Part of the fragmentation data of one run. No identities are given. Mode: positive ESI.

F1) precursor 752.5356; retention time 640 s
peakList <- data.frame(mz = c(147.113, 216.930, 217.095, 226.935, 226.955, 457.319, 560.162, 614.225, 616.264, 616.349, 616.564, 617.566, 618.541, 618.580, 693.354, 709.377, 710.312, 710.389, 711.381, 712.380, 713.364, 749.629),
  i = c(3, 3, 3, 4, 7, 5, 3, 3, 4, 3, 100, 40, 6, 11, 4, 36, 10, 18, 26, 9, 4, 3))

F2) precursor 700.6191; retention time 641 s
peakList <- data.frame(mz = c(158.936, 158.965, 184.073, 185.075, 226.951, 227.957, 319.225, 333.198, 362.927, 430.915, 461.301, 494.281, 495.292, 560.244, 616.563, 630.192, 641.570, 642.590, 670.588, 670.618, 697.600, 700.624),
  i = c(4, 20, 82, 5, 64, 4, 10, 4, 6, 5, 3, 9, 5, 4, 4, 3, 4, 4, 4, 6, 5, 100))

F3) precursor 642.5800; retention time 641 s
peakList <- data.frame(mz = c(97.100, 200.945, 252.249, 252.281, 262.225, 262.246, 264.267, 271.105, 280.267, 282.270, 283.268, 284.269, 309.153, 311.264, 317.247, 318.248, 359.262, 510.265, 574.531, 639.518, 640.592, 642.575),
  i = c(3, 5, 4, 7, 6, 4, 31, 3, 3, 4, 4, 4, 3, 3, 7, 3, 4, 12, 3, 4, 3, 100))

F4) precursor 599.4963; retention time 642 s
peakList <- data.frame(mz = c(97.096, 134.991, 137.099, 158.965, 186.133, 200.948, 226.956, 264.256, 265.271, 282.277, 305.238, 317.242, 318.192, 318.246, 333.230, 597.475),
  i = c(5, 5, 8, 5, 4, 5, 8, 9, 10, 9, 11, 100, 11, 15, 5, 6))

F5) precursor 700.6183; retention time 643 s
peakList <- data.frame(mz = c(141.023, 158.934, 158.967, 176.072, 184.071, 226.951, 227.960, 294.935, 317.208, 317.235, 333.210, 357.026, 362.928, 494.263, 495.303, 634.553, 642.551, 643.606, 671.611, 697.593, 698.625, 700.620),
  i = c(4, 5, 19, 4, 100, 76, 6, 7, 9, 5, 7, 5, 9, 6, 4, 4, 4, 5, 4, 5, 5, 82))

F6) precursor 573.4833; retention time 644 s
peakList <- data.frame(mz = c(135.005, 175.148, 176.062, 200.946, 252.271, 279.198, 279.220, 280.227, 317.144, 317.180, 317.243, 318.241, 570.557, 571.481),
  i = c(5, 3, 4, 4, 4, 3, 6, 3, 3, 10, 100, 18, 4, 3))

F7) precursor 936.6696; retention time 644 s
peakList <- data.frame(mz = c(158.930, 158.967, 216.917, 226.950, 294.941, 317.226, 362.910, 377.203, 420.882, 668.601, 731.076, 798.545, 799.526, 868.688, 869.474, 869.601, 869.690, 870.580, 870.683, 871.706, 890.649, 891.665),
  i = c(5, 21, 3, 30, 7, 4, 5, 3, 5, 5, 3, 3, 3, 100, 4, 17, 55, 6, 19, 3, 5, 3))

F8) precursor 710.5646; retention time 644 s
peakList <- data.frame(mz = c(109.101, 158.953, 166.132, 200.949, 201.962, 213.014, 226.951, 317.244, 339.209, 415.281, 510.279, 574.466, 641.618, 642.297, 642.430, 642.472, 642.576, 643.582, 644.522, 644.579, 645.605, 646.260),
  i = c(3, 3, 3, 3, 3, 3, 6, 12, 5, 3, 10, 3, 3, 3, 6, 6, 100, 35, 5, 11, 4, 4))

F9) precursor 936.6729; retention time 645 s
peakList <- data.frame(mz = c(158.966, 200.953, 218.922, 226.950, 317.224, 326.901, 331.246, 347.226, 361.176, 362.926, 430.918, 589.203, 599.495, 666.467, 668.587, 798.553, 868.684, 869.520, 869.685, 870.681, 871.678, 891.632),
  i = c(3, 4, 3, 49, 3, 3, 3, 4, 3, 4, 3, 3, 3, 3, 11, 3, 100, 6, 74, 16, 6, 4))

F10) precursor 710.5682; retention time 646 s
peakList <- data.frame(mz = c(158.955, 176.065, 220.953, 226.938, 226.958, 264.221, 317.248, 318.238, 398.337, 510.211, 510.275, 573.500, 642.286, 642.413, 642.581, 643.459, 643.584, 644.525, 644.577, 645.591, 707.539, 708.569),
  i = c(3, 3, 5, 3, 4, 3, 24, 4, 5, 4, 15, 4, 3, 6, 100, 3, 41, 5, 10, 4, 4, 7))

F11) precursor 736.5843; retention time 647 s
peakList <- data.frame(mz = c(158.957, 226.922, 226.951, 270.979, 317.239, 318.257, 394.881, 398.339, 441.296, 442.278, 599.510, 668.459, 668.593, 669.467, 669.591, 670.586, 671.583, 673.512, 733.552, 733.590, 734.513, 736.577),
  i = c(9, 7, 31, 16, 23, 8, 7, 14, 11, 16, 9, 10, 100, 7, 34, 14, 6, 7, 8, 7, 9, 7))

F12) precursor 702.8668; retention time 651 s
peakList <- data.frame(mz = c(107.063, 158.964, 162.051, 184.073, 200.957, 209.070, 226.950, 227.955, 294.929, 317.206, 318.214, 319.220, 331.191, 333.208, 362.931, 430.923, 632.538, 634.541, 642.585, 699.523, 700.534, 700.614),
  i = c(4, 24, 5, 100, 3, 4, 95, 3, 3, 5, 5, 4, 5, 17, 8, 5, 4, 5, 8, 3, 4, 16))

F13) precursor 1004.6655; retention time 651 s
peakList <- data.frame(mz = c(158.966, 226.950, 270.988, 326.948, 341.197, 362.908, 430.834, 430.888, 455.942, 599.489, 668.605, 668.973, 798.529, 868.478, 868.554, 868.682, 869.492, 869.634, 869.699, 870.695, 871.721, 890.668),
  i = c(12, 57, 5, 8, 5, 5, 6, 6, 5, 5, 5, 4, 5, 7, 13, 100, 5, 16, 54, 21, 7, 5))

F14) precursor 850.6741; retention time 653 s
peakList <- data.frame(mz = c(158.958, 226.947, 227.951, 270.967, 308.886, 317.253, 376.916, 510.280, 511.296, 601.446, 642.572, 643.576, 646.261, 647.261, 667.644, 668.587, 715.504, 725.534, 784.565, 850.674),
  i = c(9, 10, 5, 3, 4, 3, 3, 9, 4, 3, 3, 3, 3, 5, 4, 3, 3, 3, 3, 100))

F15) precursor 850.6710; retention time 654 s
peakList <- data.frame(mz = c(134.995, 158.968, 184.072, 200.943, 203.032, 206.096, 226.948, 270.935, 270.972, 341.295, 430.923, 510.183, 510.207, 510.278, 511.264, 574.834, 597.455, 643.560, 646.256, 718.634, 725.497, 850.673),
  i = c(2, 5, 3, 2, 2, 3, 7, 2, 3, 3, 5, 3, 3, 6, 4, 2, 2, 3, 2, 2, 3, 100))

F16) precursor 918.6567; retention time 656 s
peakList <- data.frame(mz = c(135.003, 158.964, 200.952, 216.924, 226.954, 243.930, 270.979, 429.323, 510.286, 512.282, 566.874, 646.259, 653.490, 850.414, 850.675, 851.557, 851.676, 852.682, 853.624, 853.680, 853.717, 872.670),
  i = c(5, 13, 6, 7, 32, 6, 5, 5, 8, 5, 5, 7, 4, 5, 100, 7, 50, 20, 5, 8, 7, 6))

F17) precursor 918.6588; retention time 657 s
peakList <- data.frame(mz = c(158.964, 209.113, 216.915, 217.069, 226.949, 508.255, 646.254, 666.513, 850.488, 850.664, 851.479, 851.542, 851.675, 852.561, 852.674, 853.603, 853.670),
  i = c(15, 5, 11, 4, 46, 4, 8, 4, 10, 100, 5, 7, 59, 6, 29, 5, 14))

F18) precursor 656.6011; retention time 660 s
peakList <- data.frame(mz = c(135.001, 192.031, 282.273, 291.168, 296.295, 317.248, 453.260, 544.256, 585.473, 589.500, 653.309, 654.593, 656.598),
  i = c(3, 4, 5, 3, 4, 4, 7, 3, 4, 4, 4, 6, 100))

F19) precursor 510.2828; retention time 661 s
peakList <- data.frame(mz = c(236.937, 238.911, 246.248, 510.280),
  i = c(6, 5, 5, 100))

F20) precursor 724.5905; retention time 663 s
peakList <- data.frame(mz = c(135.008, 146.980, 226.955, 353.229, 521.270, 542.374, 542.487, 543.505, 570.470, 584.463, 653.331, 656.596, 657.599, 658.494, 658.606, 660.594, 666.499, 667.494, 685.440, 686.449, 721.569, 722.588),
  i = c(5, 8, 8, 4, 4, 5, 32, 7, 4, 4, 5, 100, 50, 4, 15, 6, 22, 4, 17, 4, 9, 9))

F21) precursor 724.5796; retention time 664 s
peakList <- data.frame(mz = c(146.982, 226.952, 456.339, 521.257, 542.395, 542.485, 543.470, 543.502, 570.449, 656.483, 656.598, 657.605, 658.560, 658.596, 666.476, 667.484, 685.361, 685.440, 686.453, 721.570, 722.498, 722.545),
  i = c(8, 7, 8, 6, 6, 37, 12, 9, 6, 19, 100, 36, 8, 13, 21, 8, 6, 17, 9, 12, 5, 8))

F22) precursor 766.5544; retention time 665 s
peakList <- data.frame(mz = c(128.146, 134.999, 158.957, 184.065, 216.915, 226.950, 294.940, 329.234, 362.932, 494.253, 494.293, 495.298, 510.291, 630.408, 630.576, 631.440, 631.583, 632.586, 735.587, 763.190, 764.165, 764.592),
  i = c(3, 4, 4, 5, 3, 23, 5, 7, 4, 6, 6, 3, 3, 6, 100, 3, 47, 9, 3, 4, 9, 4))

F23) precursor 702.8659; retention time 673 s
peakList <- data.frame(mz = c(158.925, 158.963, 184.073, 185.076, 186.072, 226.878, 226.952, 227.956, 236.163, 294.926, 333.208, 362.888, 362.931, 422.204, 429.029, 430.900, 444.297, 631.588, 632.517, 632.566, 700.561, 700.626),
  i = c(4, 23, 73, 4, 3, 3, 100, 5, 2, 7, 6, 4, 13, 3, 3, 4, 3, 10, 3, 2, 4, 3))

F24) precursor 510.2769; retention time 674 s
peakList <- data.frame(mz = c(128.959, 170.962, 172.971, 343.190, 373.234, 508.590, 510.281),
  i = c(6, 5, 5, 5, 8, 5, 100))

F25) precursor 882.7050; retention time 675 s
peakList <- data.frame(mz = c(135.002, 200.951, 204.058, 226.907, 226.951, 270.976, 271.988, 294.940, 302.951, 362.908, 406.951, 474.940, 510.274, 600.485, 629.455, 630.511, 647.572, 748.577, 812.567, 813.552, 814.605, 882.693),
  i = c(15, 7, 8, 7, 22, 26, 6, 6, 6, 7, 6, 6, 9, 6, 6, 6, 6, 6, 6, 6, 7, 100))

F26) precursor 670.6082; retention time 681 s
peakList <- data.frame(mz = c(136.001, 149.126, 158.962, 176.034, 226.956, 305.075, 312.300, 356.089, 667.386, 668.584, 668.628, 670.605),
  i = c(6, 5, 12, 7, 14, 5, 9, 6, 6, 6, 7, 100))

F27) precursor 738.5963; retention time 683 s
peakList <- data.frame(mz = c(109.093, 147.988, 158.963, 226.953, 241.990, 270.940, 270.975, 293.256, 351.243, 401.013, 670.460, 670.607, 671.518, 671.608, 672.548, 672.613, 673.627, 674.585, 735.522, 735.583, 736.587),
  i = c(4, 4, 11, 23, 4, 3, 8, 4, 5, 3, 8, 100, 7, 51, 5, 14, 5, 4, 4, 8, 4))

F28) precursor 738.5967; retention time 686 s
peakList <- data.frame(mz = c(226.953, 670.611, 671.612, 672.617),
  i = c(3, 100, 46, 14))

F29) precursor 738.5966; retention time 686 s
peakList <- data.frame(mz = c(226.957, 367.239, 670.609, 671.475, 671.612, 672.618, 673.622),
  i = c(2, 2, 100, 2, 44, 12, 3))

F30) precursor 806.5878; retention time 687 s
peakList <- data.frame(mz = c(184.076, 670.434, 670.611, 671.483, 671.611, 672.612),
  i = c(8, 2, 100, 2, 54, 14))

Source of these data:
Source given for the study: animalia
Acquired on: maXis
Preparation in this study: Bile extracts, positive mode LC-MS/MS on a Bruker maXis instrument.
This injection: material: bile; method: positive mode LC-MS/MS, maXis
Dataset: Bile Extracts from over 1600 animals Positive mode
